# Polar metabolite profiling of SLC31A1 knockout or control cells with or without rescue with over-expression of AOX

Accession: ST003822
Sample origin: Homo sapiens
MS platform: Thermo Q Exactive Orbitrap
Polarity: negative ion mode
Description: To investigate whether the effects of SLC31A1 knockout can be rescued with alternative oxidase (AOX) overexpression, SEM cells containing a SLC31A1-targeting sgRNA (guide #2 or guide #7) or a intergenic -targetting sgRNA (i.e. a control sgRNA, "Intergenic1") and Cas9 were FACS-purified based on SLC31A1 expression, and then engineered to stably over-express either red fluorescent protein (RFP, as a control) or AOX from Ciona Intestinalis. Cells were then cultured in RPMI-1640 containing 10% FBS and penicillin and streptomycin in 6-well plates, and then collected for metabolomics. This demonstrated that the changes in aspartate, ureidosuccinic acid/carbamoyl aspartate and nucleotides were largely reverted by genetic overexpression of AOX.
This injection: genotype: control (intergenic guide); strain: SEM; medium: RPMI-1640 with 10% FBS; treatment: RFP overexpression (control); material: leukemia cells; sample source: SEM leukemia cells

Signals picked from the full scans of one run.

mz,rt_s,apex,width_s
88.107,256,2.0e6,9
138.968,256,1.8e6,9
139.030,256,1.5e6,24
139.989,258,2.6e7,49
172.023,258,1.0e7,96
306.967,258,3.9e6,19
262.986,258,3.4e6,29
188.984,258,2.7e6,44
234.970,258,1.6e6,7
174.984,259,2.0e7,94
395.174,259,4.0e6,6
186.957,259,1.9e6,9
306.957,261,1.9e6,21
153.993,261,1.1e7,6
394.993,261,1.0e7,6
178.987,261,2.0e6,15
257.970,262,1.6e7,89
151.981,262,7.0e6,9
168.984,262,4.6e6,105
277.995,262,4.4e6,43
134.007,262,3.8e6,67
262.984,262,2.6e6,6
795.942,262,2.0e6,9
258.018,264,3.6e6,50
138.992,264,2.8e6,7
189.992,264,1.9e6,19
88.106,264,1.7e6,13
173.007,264,1.7e6,18
398.967,265,5.0e6,31
395.035,265,4.0e6,19
233.982,265,1.2e7,97
154.003,265,2.6e6,9
198.015,265,2.6e6,7
257.938,267,2.6e6,6
273.977,267,5.7e7,104
227.005,267,1.7e7,99
153.993,267,1.3e7,7
106.996,267,6.1e6,21
112.987,267,2.0e6,13
258.004,268,6.5e6,91
307.015,268,2.0e6,53
260.988,268,2.4e7,100
304.978,268,6.7e6,96
162.002,268,6.0e6,78
307.004,268,3.2e6,9
353.975,268,2.5e6,22
152.984,268,2.4e6,7
234.985,268,1.5e6,3
394.945,270,1.4e7,30
308.991,270,7.4e6,94
277.992,270,4.2e6,23
257.865,270,2.7e6,7
153.988,270,2.4e6,16
200.984,270,2.3e6,22
197.481,270,1.9e6,15
149.998,270,1.5e6,7
257.996,271,1.9e7,105
245.982,271,6.8e6,89
185.969,271,5.9e6,103
232.994,271,3.1e6,19
88.107,271,1.6e6,9
217.987,273,5.5e6,87
111.994,273,2.3e6,16
394.897,274,3.7e6,34
110.991,274,3.2e7,93
205.987,274,9.5e6,100
301.012,274,7.2e6,93
106.996,274,5.6e6,18
307.128,274,1.6e6,5
139.029,274,1.5e6,13
260.981,275,3.3e7,102
122.991,276,6.1e7,15
275.980,276,5.5e7,104
201.992,276,8.9e6,93
215.995,276,6.4e6,93
171.015,276,6.0e6,94
154.996,276,3.8e6,38
257.938,276,2.4e6,6
394.748,276,2.3e6,4
228.008,276,1.6e6,9
243.986,277,2.1e6,19
350.976,279,1.6e8,106
196.979,279,2.1e7,111
154.985,279,1.2e7,108
170.995,279,8.2e6,99
395.020,280,1.1e7,27
395.008,280,8.3e6,87
307.023,280,2.6e6,100
199.010,280,1.8e7,105
153.993,280,1.0e7,4
203.995,280,7.8e6,106
204.979,280,7.2e6,87
257.963,280,6.8e6,6
152.984,280,2.6e6,7
394.897,281,3.9e6,3
395.050,281,3.1e6,7
276.988,282,3.0e7,99
257.967,282,1.9e7,105
394.939,282,1.5e7,103
230.982,282,9.2e6,30
